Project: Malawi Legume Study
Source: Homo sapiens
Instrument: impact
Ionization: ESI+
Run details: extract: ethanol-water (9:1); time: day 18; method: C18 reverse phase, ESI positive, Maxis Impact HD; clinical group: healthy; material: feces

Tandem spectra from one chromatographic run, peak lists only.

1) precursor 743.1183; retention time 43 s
mass/charge = 122.1025,246.9226,318.0345,352.4365,521.0549,534.9971,558.0208,559.0243,584.8925,586.6721,621.9261,622.0330,623.0387,624.0347
RA = 49,14,10,11,14,10,15,21,12,15,13,100,42,11

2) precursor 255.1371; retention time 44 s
mass/charge = 84.0875,94.0738,130.0889,134.1021,148.1188,149.1192,158.1038,165.1425,175.1278,176.1089,219.1135,227.1502,237.1243,255.1332
RA = 13,9,12,9,71,19,19,8,100,17,26,9,26,14

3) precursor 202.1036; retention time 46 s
mass/charge = 84.9673,102.9742,121.0698,124.0955,129.1118,152.0468,162.9388,167.0824,174.0588,177.9609,183.1250,193.0313,200.0301,202.1064
RA = 18,12,7,8,9,8,8,7,7,6,6,8,7,100

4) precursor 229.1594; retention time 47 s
mass/charge = 86.1050,96.0859,116.0762,129.9810,175.1256,182.0788,182.0976,183.1001,184.1067,204.9708,209.0502,211.1162,217.0703,229.1572
RA = 19,17,58,16,16,18,21,21,22,16,22,23,22,100

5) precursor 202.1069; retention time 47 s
mass/charge = 84.9659,113.9901,119.0694,128.9649,143.0532,154.0931,158.0159,160.0829,175.1191,181.0468,183.0625,184.0939,189.0188,202.1048
RA = 9,7,7,9,7,8,7,9,7,7,6,14,7,100

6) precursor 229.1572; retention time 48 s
mass/charge = 86.1022,116.0783,121.0686,138.1114,163.9555,181.9566,182.0974,183.1069,186.9637,189.0538,201.1266,204.9639,226.0699,229.1574
RA = 16,35,16,16,17,16,56,23,16,15,14,16,14,100

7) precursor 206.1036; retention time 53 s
mass/charge = 118.0719,132.0860,143.0784,144.0872,146.0658,147.0682,159.0969,170.0639,188.0751,189.0790
RA = 13,6,5,12,41,5,7,6,100,9

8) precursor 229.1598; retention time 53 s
mass/charge = 83.0948,86.1043,116.0761,131.0107,135.9493,143.0021,163.9453,166.9966,181.9546,183.0968,187.0379,204.9664,213.1672,229.1570
RA = 7,100,86,7,7,7,22,9,11,11,8,8,9,52

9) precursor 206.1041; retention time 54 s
mass/charge = 118.0713,132.0854,143.0777,144.0865,146.0658,147.0682,159.0959,170.0637,188.0752,189.0779
RA = 9,7,3,10,35,3,8,6,100,12

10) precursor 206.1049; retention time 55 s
mass/charge = 118.0715,132.0871,142.0730,143.0791,144.0864,146.0652,159.0964,170.0660,188.0748,189.0792
RA = 14,5,4,3,12,38,7,4,100,10

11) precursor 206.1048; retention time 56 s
mass/charge = 118.0710,132.0864,144.0866,146.0654,159.0953,170.0655,188.0750,189.0786
RA = 7,6,9,23,7,3,100,12

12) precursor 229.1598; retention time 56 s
mass/charge = 86.1012,96.0874,102.9778,116.0767,140.0186,163.9453,173.0242,181.9539,182.0545,182.1000,184.1217,186.9572,198.0352,225.0409
RA = 28,6,9,100,8,9,8,19,8,7,11,10,7,8

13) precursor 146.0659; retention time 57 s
mass/charge = 84.9649,117.0597,118.0698,119.9839,122.0246,133.9879,135.0452,136.0437,144.0804,146.0669
RA = 14,9,100,7,30,10,11,9,8,73

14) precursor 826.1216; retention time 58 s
mass/charge = 146.0637,188.0722,203.0609,205.1043,276.1526,342.9579,464.3802,475.9915,520.0017,540.0157,584.4888,619.6957,622.0306,623.0328
RA = 22,67,9,34,9,9,8,9,8,9,10,11,100,13

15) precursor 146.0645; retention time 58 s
mass/charge = 84.0524,84.0885,84.8742,93.0265,98.9960,100.0762,102.9064,102.9767,103.1305,118.0715,119.0662,122.0190,135.0161,146.0648
RA = 6,8,7,9,6,9,10,6,7,63,7,6,7,100

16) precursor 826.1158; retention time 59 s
mass/charge = 146.0618,188.0741,203.0541,205.1044,274.9567,446.4037,455.9909,477.9855,516.5685,547.2252,555.0997,558.0360,622.0308,623.0247
RA = 12,36,10,21,9,9,11,11,13,9,9,10,100,10

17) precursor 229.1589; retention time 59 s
mass/charge = 84.0983,86.1029,98.0715,110.0764,116.0773,128.0467,186.9693,193.1336,195.1217,201.0106,205.0529,219.0219,224.9442,229.1594
RA = 5,53,5,5,100,5,7,5,5,7,5,10,5,59

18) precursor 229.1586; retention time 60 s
mass/charge = 86.1030,87.1054,95.0670,116.0069,116.0771,117.0806,158.9653,164.9844,178.1382,183.1236,186.9637,214.1488,219.0322,229.1569
RA = 49,8,6,6,100,17,6,6,6,6,9,8,6,93

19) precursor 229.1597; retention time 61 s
mass/charge = 86.1035,116.0764,117.0798,117.1235,167.0892,175.0485,175.8259,181.0124,186.9615,207.0691,214.0094,221.1078,222.1431,229.1585
RA = 49,100,7,4,4,5,6,5,5,5,5,6,4,69

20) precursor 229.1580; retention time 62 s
mass/charge = 86.1051,95.0697,116.0767,135.9410,142.9740,143.0354,175.0770,181.9517,187.9688,196.1175,204.9741,207.0362,212.9841,229.1577
RA = 72,5,100,5,5,7,6,9,6,7,11,5,6,70

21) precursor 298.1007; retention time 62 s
mass/charge = 103.0271,112.0814,136.0675,137.0692,149.1168,161.0722,163.0456,196.1166,205.1066,212.1218,239.2414,257.2597,280.2329,287.1485
RA = 10,6,100,11,6,6,12,6,6,6,10,5,6,8

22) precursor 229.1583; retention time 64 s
mass/charge = 86.1036,87.1075,116.0768,128.9573,163.9474,202.0118,205.1381,207.1159,211.0607,211.1375,212.0409,215.0354,222.0752,229.1561
RA = 33,9,100,9,8,8,9,11,10,8,9,8,9,65

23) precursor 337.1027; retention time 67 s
mass/charge = 130.0706,147.0457,151.1525,171.0853,184.0807,187.0943,201.1247,226.0448,229.1014,231.9986,233.9535,263.0914,308.9651,318.1714
RA = 100,29,16,17,19,19,15,19,23,14,17,17,17,16

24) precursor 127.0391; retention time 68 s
mass/charge = 84.0905,84.9672,102.9791
RA = 11,100,37

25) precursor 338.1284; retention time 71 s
mass/charge = 99.0969,130.0733,156.0881,176.0797,199.0583,241.9282,244.0389,257.1349,290.1706,303.0471,325.6996,331.2229,335.1996,336.2725
RA = 46,78,42,42,42,42,54,39,42,49,42,100,52,70

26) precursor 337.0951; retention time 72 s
mass/charge = 112.0493,188.0583,191.9715,208.0735,219.0142,238.1237,242.8937,243.0594,250.1308,297.0179,299.0365,299.9120,328.1830,332.0868
RA = 81,70,81,79,70,65,56,63,60,70,100,79,67,81

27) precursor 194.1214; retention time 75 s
mass/charge = 84.9693,102.9751,132.9993,135.0493,163.0670,166.0246,179.0794,189.9743,194.1192
RA = 6,9,8,21,6,8,10,8,100

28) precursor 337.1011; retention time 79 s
mass/charge = 84.9597,116.0300,164.1227,201.0959,211.1189,218.0948,234.9292,242.7388,261.0480,271.1190,275.9160,279.9394,304.9056,335.2376
RA = 76,68,84,86,86,89,68,100,92,68,76,89,81,78

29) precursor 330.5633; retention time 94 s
mass/charge = 151.1011,162.0594,163.0629,190.0589,208.0655,210.0505,228.0541,238.0377,245.0416,256.0518,264.0220,282.0304,283.0411,300.0401
RA = 15,100,20,28,31,15,12,21,15,22,19,67,12,13

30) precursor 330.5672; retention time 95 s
mass/charge = 87.9940,149.0633,162.0596,163.0554,202.0199,208.0635,210.0517,220.0355,236.0422,238.0444,245.9879,264.0223,282.0338,300.0330
RA = 14,14,100,10,14,26,10,10,10,21,9,20,71,10

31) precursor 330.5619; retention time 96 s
mass/charge = 113.0359,149.0639,162.0602,162.9473,163.0630,190.0502,202.0520,208.0622,220.0281,238.0482,251.0342,264.0144,282.0289,300.0409
RA = 10,20,100,10,9,18,10,14,24,19,10,9,55,20

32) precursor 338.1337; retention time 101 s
mass/charge = 130.0711,150.0123,176.0048,184.0349,191.9621,217.0526,221.0776,244.9906,264.0161,274.9377,276.1197,279.9467,309.0309,331.2197
RA = 100,28,27,32,29,28,28,26,32,29,33,33,36,27

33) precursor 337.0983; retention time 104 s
mass/charge = 124.0899,130.0520,158.0868,177.1255,257.9488,303.7916,305.1339,317.0266,318.0879,318.8974,319.2770,323.8673,331.2220,333.1564
RA = 90,72,85,74,95,95,74,100,82,72,87,79,100,77

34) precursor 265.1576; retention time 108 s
mass/charge = 117.0397,118.0094,133.0388,140.0705,145.0339,170.0854,177.0583,178.0626,180.0624,194.9546,238.0195,240.9679,242.8566,265.1590
RA = 6,8,7,7,40,7,100,11,7,6,7,7,8,77

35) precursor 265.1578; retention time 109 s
mass/charge = 89.1138,117.0375,134.0402,145.0346,146.0338,149.0663,177.0593,178.0617,186.0822,191.1792,236.0397,248.1288,259.9403,265.1591
RA = 8,8,4,19,7,18,100,9,4,5,4,9,4,56

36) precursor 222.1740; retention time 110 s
mass/charge = 137.0833,162.9238,163.1289,164.1317,176.0723,176.9799,180.1531,185.9690,192.0539,192.1044,198.1225,205.1485,207.9652,222.1758
RA = 9,6,76,17,8,6,6,8,8,7,6,13,5,100

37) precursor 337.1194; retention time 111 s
mass/charge = 88.0742,130.0715,154.1052,173.0254,193.1379,194.0818,202.9601,233.0801,234.1320,245.1113,291.0794,308.1234,310.0103,335.2029
RA = 26,100,20,22,21,19,19,20,47,22,27,22,18,22

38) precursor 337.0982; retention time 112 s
mass/charge = 83.0941,118.0940,130.0723,163.1286,205.0736,207.1415,210.9470,212.2042,219.0245,234.1234,252.1313,287.0544,329.6609,332.7851
RA = 30,38,100,42,32,44,34,32,34,63,31,35,30,35

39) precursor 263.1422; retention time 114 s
mass/charge = 89.1136,114.1126,116.0765,117.0377,117.0778,120.0855,144.0946,145.0356,166.0900,177.0570,201.1157,240.9859,248.1300,263.1436
RA = 15,9,28,8,8,31,8,16,11,100,9,9,9,33

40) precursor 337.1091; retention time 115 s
mass/charge = 102.0635,110.0781,130.0743,164.1346,167.0810,176.0829,178.2291,212.1552,251.0747,252.1432,301.1660,303.0154,328.1628,337.1057
RA = 7,11,8,8,8,11,6,9,7,8,7,7,11,100

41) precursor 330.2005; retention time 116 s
mass/charge = 86.1038,111.0764,116.0770,126.0622,136.0624,156.0816,169.1410,183.1523,211.1482,274.1555,282.1476,312.0493,312.2028,330.1964
RA = 42,18,21,25,14,100,13,53,97,40,14,15,22,75

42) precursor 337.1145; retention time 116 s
mass/charge = 87.1055,130.1023,181.9323,199.8971,213.0780,217.1409,234.1209,240.9142,252.1386,278.0042,311.0840,324.0358,335.0851,335.1835
RA = 45,67,45,57,47,53,100,65,80,50,48,62,60,55

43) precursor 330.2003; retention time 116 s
mass/charge = 86.1049,110.0768,126.0574,156.0825,183.1548,195.1186,211.1481,215.1407,225.1350,255.1476,274.1605,294.1865,312.1961,330.1988
RA = 62,31,21,100,44,15,54,15,28,16,61,16,30,48

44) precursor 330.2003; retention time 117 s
mass/charge = 86.1032,110.0784,126.0619,156.0820,183.1541,184.1578,195.1189,211.1467,225.1358,255.1460,274.1599,294.1838,312.1946,330.2013
RA = 86,51,39,84,100,25,26,98,20,23,97,32,15,73

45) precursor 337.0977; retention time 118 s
mass/charge = 116.0740,127.0480,200.9872,203.0827,226.0737,234.1199,236.0107,252.1411,254.0439,272.9874,280.1067,319.6798,330.9256,335.2161
RA = 70,77,60,56,70,79,56,70,70,63,79,100,65,95

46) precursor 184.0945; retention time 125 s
mass/charge = 93.0787,97.9746,97.9998,113.9704,133.9883,136.0962,137.0986,141.9626,159.9722,163.0113,163.0915,169.0734,180.0228,184.0938
RA = 6,21,6,15,12,6,7,8,13,7,6,27,7,100

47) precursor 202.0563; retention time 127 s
mass/charge = 118.9982,119.0209,120.0253,157.0238,162.0159,164.0674,167.9599,177.0021,179.1335,180.1395,181.0445,187.1221,188.0810,202.0565
RA = 8,100,8,8,8,11,9,8,12,9,9,11,12,11

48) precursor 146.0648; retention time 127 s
mass/charge = 100.1181,106.0131,117.0041,122.0260,124.0199,127.0454,128.0555,146.0651
RA = 6,6,8,18,6,7,34,100

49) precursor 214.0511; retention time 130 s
mass/charge = 84.9667,102.9788,107.0679,123.0509,125.9856,134.0823,139.1214,162.0104,165.0948,172.9779,174.1169,186.0386,193.0380,214.0504
RA = 12,6,5,6,9,8,9,6,5,5,7,6,6,100

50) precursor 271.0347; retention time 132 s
mass/charge = 92.0566,108.0508,116.0344,156.0163,157.0169,271.0341
RA = 10,13,3,100,8,49

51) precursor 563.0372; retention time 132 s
mass/charge = 209.0989,271.0386,280.1699,293.0128,294.0171,295.0079,310.1780,345.0034,409.0192,438.2363,469.1918,476.2541,503.4842,517.1501
RA = 7,8,6,100,13,12,6,6,6,6,6,8,6,7

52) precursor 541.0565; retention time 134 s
mass/charge = 156.0169,157.0303,157.9968,258.0068,266.1173,271.0355,272.0374,273.0300,274.0383,324.0540,366.0198,371.1545,404.1588,537.1445
RA = 42,4,4,4,4,100,20,4,5,5,4,4,4,4

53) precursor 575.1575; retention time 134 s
mass/charge = 233.9783,267.1136,271.0310,293.0143,294.0141,295.0116,305.1355,311.0345,337.2286,365.2203,403.6638,414.7175,424.1025,443.0349
RA = 8,10,16,100,20,24,47,12,12,17,8,9,10,8

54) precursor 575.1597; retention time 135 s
mass/charge = 213.1294,280.9996,293.0143,294.0197,301.0969,305.1373,309.0463,310.1815,337.2175,366.2169,388.2926,486.4474,573.1797,573.2709
RA = 11,7,100,12,8,16,7,6,7,7,6,7,7,6

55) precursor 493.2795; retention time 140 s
mass/charge = 110.0790,113.0369,145.0330,206.8539,214.1988,223.0677,265.0882,348.1349,408.2630,419.9645,472.0467,475.2769,491.1964,493.2814
RA = 7,8,7,8,14,9,10,10,7,8,8,8,7,100

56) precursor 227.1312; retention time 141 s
mass/charge = 83.0561,85.0722,108.0508,122.0674,131.0912,149.1005,165.0944,167.1079,180.1038,191.1112,198.0744,208.0995,209.1230,227.1299
RA = 12,23,16,21,20,18,14,36,56,43,13,100,65,56

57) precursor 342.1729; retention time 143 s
mass/charge = 138.0655,189.0649,204.0871,209.0983,210.0714,227.1921,237.0927,250.9248,265.0858,297.1139,305.0922,320.9335,333.6702,342.1748
RA = 7,6,7,10,9,11,7,9,23,43,7,6,7,100

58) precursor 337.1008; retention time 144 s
mass/charge = 112.0554,146.0360,209.0923,221.1203,222.9543,227.0933,247.0599,248.0259,294.1824,308.1241,317.1148,331.2256,335.1867,337.1049
RA = 7,8,7,7,7,7,7,7,7,8,9,7,14,100

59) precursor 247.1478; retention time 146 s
mass/charge = 107.0580,112.1203,119.0549,129.1442,153.1123,155.1220,203.2305,209.1053,229.2038,237.0957,238.1072,239.1107,239.1405,247.1459
RA = 23,58,18,34,19,100,22,78,67,27,24,29,48,66

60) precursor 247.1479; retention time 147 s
mass/charge = 112.1170,113.0768,129.1436,137.1003,146.0404,155.1226,194.0745,209.1017,210.1069,229.2032,237.0918,238.1608,239.1345,247.1464
RA = 26,19,25,19,24,100,23,29,33,93,58,26,21,62

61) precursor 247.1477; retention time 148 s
mass/charge = 84.0894,112.1185,119.0555,120.0611,129.1443,145.0731,155.1215,165.0718,209.1025,210.1040,229.2053,237.0964,239.1413,247.1473
RA = 15,19,23,15,31,15,87,15,28,36,100,32,20,82

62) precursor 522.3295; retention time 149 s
mass/charge = 126.0622,183.1574,184.1555,195.1158,212.1433,215.1402,309.2041,312.1930,403.0602,409.2459,410.1893,505.2899,519.2469,522.3340
RA = 16,20,9,11,7,44,8,63,7,26,8,7,7,100

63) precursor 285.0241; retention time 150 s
mass/charge = 84.0847,92.0530,108.0490,115.0640,125.1010,130.0187,156.0152,157.0182,161.1208,167.0300,194.0422,276.2943,283.1555,285.0243
RA = 6,8,29,6,8,11,100,9,6,6,5,5,6,57

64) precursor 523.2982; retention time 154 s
mass/charge = 178.9107,183.1525,198.9778,211.1509,212.1804,215.1447,261.0861,308.2114,312.1925,313.1994,409.2507,430.0900,455.1158,523.2940
RA = 12,26,12,33,13,60,12,17,100,12,34,16,12,42

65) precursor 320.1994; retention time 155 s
mass/charge = 174.1286,182.0745,185.9717,204.1412,211.1267,231.0992,233.0793,260.1778,285.0636,285.1239,291.1029,302.1881,303.1288,320.1965
RA = 7,8,7,8,7,8,8,16,10,16,7,12,11,100

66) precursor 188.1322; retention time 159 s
mass/charge = 86.1049,113.1086,118.0990,132.1079,133.1122,142.1251,163.9406,166.9888,170.1247,181.9059,182.9574,188.1326
RA = 72,3,4,100,5,34,5,3,17,3,3,21

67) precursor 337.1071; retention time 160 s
mass/charge = 85.9350,130.0686,132.1143,143.1192,160.0307,169.0977,176.1130,185.0780,196.1397,260.9543,294.1498,324.1246,331.2181,337.1069
RA = 12,16,11,11,10,12,13,11,12,11,12,11,11,100

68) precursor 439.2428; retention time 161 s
mass/charge = 119.0567,147.0492,148.0534,203.1263,204.1068,205.1057,218.1271,221.1324,274.1946,275.1790,292.2055,293.2061,421.2251,439.2451
RA = 18,90,19,5,75,5,4,10,8,24,100,4,8,48

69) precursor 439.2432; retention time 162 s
mass/charge = 119.0556,147.0490,148.0541,203.1204,204.1068,205.1078,221.1315,274.1955,275.1803,276.1731,292.2043,293.2092,421.2170,439.2439
RA = 18,94,10,5,67,7,5,9,21,4,100,19,4,49

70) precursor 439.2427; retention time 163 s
mass/charge = 119.0557,147.0497,148.0524,203.1210,204.1058,221.1320,274.1919,275.1783,276.1877,292.2046,293.2099,421.2075,422.1588,439.2415
RA = 12,94,5,5,60,5,8,20,5,100,14,4,4,63

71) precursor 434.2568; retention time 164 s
mass/charge = 86.1045,147.0492,201.0677,204.1047,209.9779,272.0315,274.1657,275.1789,292.2056,321.1970,333.1880,334.1850,387.0479,396.2391
RA = 30,100,18,53,9,8,12,26,87,11,8,11,8,13

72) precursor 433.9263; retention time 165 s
mass/charge = 110.0761,119.0563,147.0494,204.1060,211.1418,218.1204,221.1335,275.1790,292.2036,396.2370,396.9027,421.2067,431.2576,433.9245
RA = 8,15,100,35,6,5,10,9,25,8,5,7,5,6

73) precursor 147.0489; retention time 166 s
mass/charge = 97.0345,104.0199,105.0389,119.0556,120.0582,122.0237,132.0123,142.0278,147.0497
RA = 13,7,6,17,7,7,12,16,100

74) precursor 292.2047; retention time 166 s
mass/charge = 147.0495,148.0543,163.0372,169.0699,189.9839,200.0568,204.1043,205.1065,221.1414,245.0891,248.0224,263.0759,275.1800,292.2050
RA = 99,26,8,8,10,9,91,14,13,10,10,8,35,100

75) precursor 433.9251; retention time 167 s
mass/charge = 119.0564,147.0493,203.1215,204.1058,221.1331,274.1972,275.1793,292.2036
RA = 7,100,6,51,5,3,9,34

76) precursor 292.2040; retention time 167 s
mass/charge = 119.0571,120.0598,120.0882,147.0505,148.0512,163.0458,182.9928,188.0629,204.1062,205.1122,221.1322,263.1403,275.1801,292.2048
RA = 9,6,7,72,11,8,7,6,77,17,28,6,40,100

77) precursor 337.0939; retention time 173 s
mass/charge = 99.0518,135.0588,164.0797,182.0831,204.1257,207.0647,216.0566,229.1086,233.1730,297.1762,319.1946,326.1208,331.1978,334.9595
RA = 40,44,100,43,48,43,40,44,43,57,48,49,46,41

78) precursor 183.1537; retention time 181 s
mass/charge = 97.9621,97.9742,137.0617,143.9637,149.0379,156.1135,156.1448,157.1445,159.9755,161.1037,171.0384,177.9920,179.1219,183.1544
RA = 7,17,10,7,13,10,100,7,33,17,9,10,10,46

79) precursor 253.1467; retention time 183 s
mass/charge = 85.0388,137.0098,153.0427,165.0569,197.0178,201.0696,211.0895,216.0353,217.0442,220.1021,229.0417,247.0066,248.0693,253.1467
RA = 8,8,7,7,10,7,8,9,12,15,8,8,9,100

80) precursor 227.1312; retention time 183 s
mass/charge = 85.0718,109.0712,111.0489,130.0716,145.1057,147.0299,162.0214,169.0894,172.0299,181.1278,191.1095,205.0131,214.0446,223.0200
RA = 7,9,9,8,11,9,9,100,12,13,13,16,11,11

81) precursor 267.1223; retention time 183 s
mass/charge = 109.1095,130.0688,158.0979,165.1418,170.9741,171.0368,207.0190,214.9262,235.0671,245.0877,250.1290,254.0809,260.0679,267.1233
RA = 9,10,9,7,11,8,9,9,9,11,9,9,7,100

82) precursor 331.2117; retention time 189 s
mass/charge = 84.9640,137.0660,147.0451,183.1162,210.0658,233.1166,237.0511,253.0443,262.0753,283.0923,295.1017,310.0425,329.1960,331.2130
RA = 7,10,6,8,7,7,10,8,10,7,9,10,14,100

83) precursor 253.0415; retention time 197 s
mass/charge = 98.0608,117.0740,134.0442,137.0255,154.9499,161.1401,190.9988,193.0427,193.0804,211.0364,225.0511,227.0956,231.0634,244.0179
RA = 87,60,47,47,49,84,62,51,58,71,60,49,100,47

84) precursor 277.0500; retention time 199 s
mass/charge = 132.0352,171.0232,203.0575,208.0515,208.1467,209.0403,215.9288,225.0301,253.9959,255.0895,257.0204,265.0924,267.1476,277.0495
RA = 9,9,8,8,7,8,7,10,8,9,8,11,8,100

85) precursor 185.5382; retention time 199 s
mass/charge = 84.9675,93.0418,110.9792,127.0997,128.9557,144.0083,159.9774,163.1224,165.0240,167.0726,173.0124,174.0304,181.9490,183.0399
RA = 10,6,16,13,6,7,6,14,7,6,9,100,10,21

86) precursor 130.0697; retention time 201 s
mass/charge = 88.9594,97.0136,130.0706
RA = 14,5,100

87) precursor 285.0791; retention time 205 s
mass/charge = 124.0567,131.0422,145.0266,147.0467,155.0484,156.0676,187.9163,196.0573,221.0393,225.0542,243.0678,250.9746,270.0505,285.0775
RA = 8,7,6,7,8,6,7,9,6,9,9,7,14,100

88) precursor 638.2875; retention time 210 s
mass/charge = 85.0357,129.0578,130.0659,177.0633,261.0265,273.0432,279.0370,425.1008,425.3658,481.0816,541.1140,559.1152,630.7823,638.2905
RA = 14,16,15,13,17,13,27,17,13,14,14,23,22,100

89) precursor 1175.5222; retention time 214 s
mass/charge = 219.0206,279.0385,293.0219,317.0164,335.0296,377.0423,395.0518,809.4418,985.4448,1129.5247,1147.5173,1148.5153,1149.5310,1175.5156
RA = 10,24,8,11,16,22,12,12,7,18,100,75,37,37

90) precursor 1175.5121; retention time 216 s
mass/charge = 261.0342,279.0412,307.0349,647.3776,807.4157,809.4455,889.4879,1053.5620,1129.5375,1147.5114,1148.5166,1150.5201,1171.5425,1175.5258
RA = 24,10,11,9,9,10,13,9,13,100,38,14,14,19

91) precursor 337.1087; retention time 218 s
mass/charge = 124.0819,232.9905,267.0157,275.9386,280.7148,282.0711,295.0988,297.0479,306.1819,306.6925,324.6533,326.6597,335.0984,337.1084
RA = 11,8,10,12,10,10,11,10,9,13,13,12,8,100
